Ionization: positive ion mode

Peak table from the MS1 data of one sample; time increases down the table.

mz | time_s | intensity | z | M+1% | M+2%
629.901 | 162 | 3.2e3 | - | - | -
441.235 | 163 | 5.5e3 | - | - | -
967.428 | 163 | 3.3e3 | - | - | -
413.488 | 163 | 3.2e3 | - | - | -
793.789 | 163 | 3.2e3 | - | - | -
640.328 | 163 | 1.3e4 | 2 | 67 | -
346.197 | 163 | 5.0e3 | 1 | 24 | -
662.308 | 163 | 4.4e3 | 2 | 75 | -
583.698 | 163 | 1.2e4 | - | - | -
583.902 | 163 | 1.2e4 | - | - | -
486.585 | 163 | 1.1e4 | 3 | 49 | -
486.753 | 163 | 8.6e3 | - | - | -
583.499 | 163 | 8.3e3 | - | - | -
573.303 | 163 | 7.4e3 | 2 | 61 | -
729.376 | 163 | 6.3e3 | 2 | 51 | -
584.101 | 163 | 6.1e3 | - | - | -
749.372 | 163 | 5.6e3 | 2 | 55 | -
729.624 | 163 | 4.9e3 | - | - | -
755.370 | 163 | 4.1e3 | - | - | -
511.508 | 163 | 4.0e3 | - | - | -
749.123 | 163 | 3.8e3 | 2 | 122 | -
504.582 | 163 | 3.4e3 | 3 | 75 | -
755.573 | 163 | 3.3e3 | - | - | -
578.803 | 164 | 9.0e3 | 2 | 65 | -
516.305 | 164 | 5.8e3 | 2 | 58 | -
511.758 | 164 | 4.4e3 | - | - | -
736.368 | 164 | 4.2e3 | - | - | -
729.616 | 164 | 3.9e3 | - | - | -
584.299 | 164 | 3.2e3 | - | - | -
491.933 | 164 | 1.0e4 | 3 | 65 | -
622.801 | 164 | 6.9e3 | 2 | 70 | -
736.158 | 164 | 5.8e3 | - | - | -
737.389 | 164 | 5.6e3 | 2 | 82 | -
927.338 | 164 | 4.7e3 | 1 | 38 | -
403.208 | 164 | 4.3e3 | - | - | -
919.949 | 164 | 4.0e3 | - | - | -
919.698 | 164 | 3.5e3 | 2 | 85 | -
320.722 | 164 | 3.4e3 | - | - | -
394.876 | 164 | 8.0e3 | 3 | 64 | -
735.961 | 164 | 5.1e3 | - | - | -
530.308 | 164 | 3.7e3 | 2 | 52 | -
332.217 | 164 | 3.3e3 | - | - | -
478.487 | 165 | 2.4e4 | - | - | -
478.236 | 165 | 2.4e4 | 2 | 57 | -
637.312 | 165 | 1.5e4 | 3 | 88 | -
620.319 | 165 | 1.2e4 | 2 | 62 | -
506.272 | 165 | 4.7e3 | 2 | 52 | -
487.972 | 165 | 3.6e3 | 2 | 35 | -
874.415 | 165 | 3.4e3 | - | - | -
519.278 | 165 | 3.2e3 | - | - | -
639.294 | 165 | 3.2e3 | - | - | -
400.584 | 165 | 7.4e3 | 3 | 65 | -
478.987 | 165 | 6.6e3 | - | - | -
574.658 | 165 | 6.6e3 | - | - | -
430.997 | 165 | 5.9e3 | - | - | -
426.532 | 165 | 5.4e3 | 3 | 72 | -
591.805 | 165 | 4.2e3 | 2 | 82 | -
456.682 | 165 | 4.0e3 | - | - | -
487.725 | 165 | 3.7e3 | 2 | 69 | -
615.241 | 165 | 3.5e3 | - | - | -
538.782 | 165 | 2.2e4 | - | - | -
415.253 | 165 | 2.0e4 | - | - | -
538.530 | 165 | 1.9e4 | 2 | 78 | -
431.245 | 165 | 8.1e3 | - | - | -
539.282 | 165 | 7.1e3 | - | - | -
717.703 | 165 | 6.2e3 | 3 | 85 | -
453.206 | 165 | 5.7e3 | - | - | -
431.428 | 165 | 5.1e3 | - | - | -
378.164 | 165 | 4.6e3 | - | - | -
599.390 | 166 | 1.3e4 | - | - | -
384.871 | 166 | 1.1e4 | 3 | 52 | -
576.801 | 166 | 6.6e3 | 2 | 68 | -
360.235 | 166 | 6.6e3 | - | - | -
263.138 | 166 | 5.6e3 | - | - | -
694.862 | 166 | 4.6e3 | 2 | 81 | -
300.197 | 166 | 4.4e3 | 2 | 44 | -
788.890 | 166 | 3.7e3 | 2 | 112 | -
365.867 | 166 | 3.6e3 | - | - | -
656.828 | 166 | 4.9e3 | 2 | 120 | -
688.770 | 166 | 4.2e3 | 2 | 65 | -
532.464 | 166 | 3.7e3 | - | - | -
532.863 | 166 | 3.5e3 | - | - | -
343.130 | 166 | 1.8e4 | - | - | -
525.866 | 166 | 9.9e3 | - | - | -
507.935 | 166 | 8.3e3 | 3 | 83 | -
526.067 | 166 | 8.1e3 | - | - | -
525.667 | 166 | 6.5e3 | - | - | -
381.206 | 166 | 6.3e3 | - | - | -
657.080 | 166 | 6.3e3 | 2 | 44 | -
526.269 | 166 | 5.4e3 | - | - | -
381.454 | 166 | 4.4e3 | - | - | -
532.668 | 166 | 4.3e3 | - | - | -
456.485 | 166 | 4.1e3 | - | - | -
579.837 | 166 | 3.9e3 | 2 | 95 | -
583.803 | 166 | 3.8e3 | 2 | 50 | -
772.776 | 166 | 3.6e3 | 3 | 125 | -
397.227 | 167 | 2.2e4 | 2 | 45 | -
356.685 | 167 | 1.1e4 | 2 | 38 | -
583.308 | 167 | 8.7e3 | 3 | 53 | -
492.650 | 167 | 5.6e3 | - | - | -
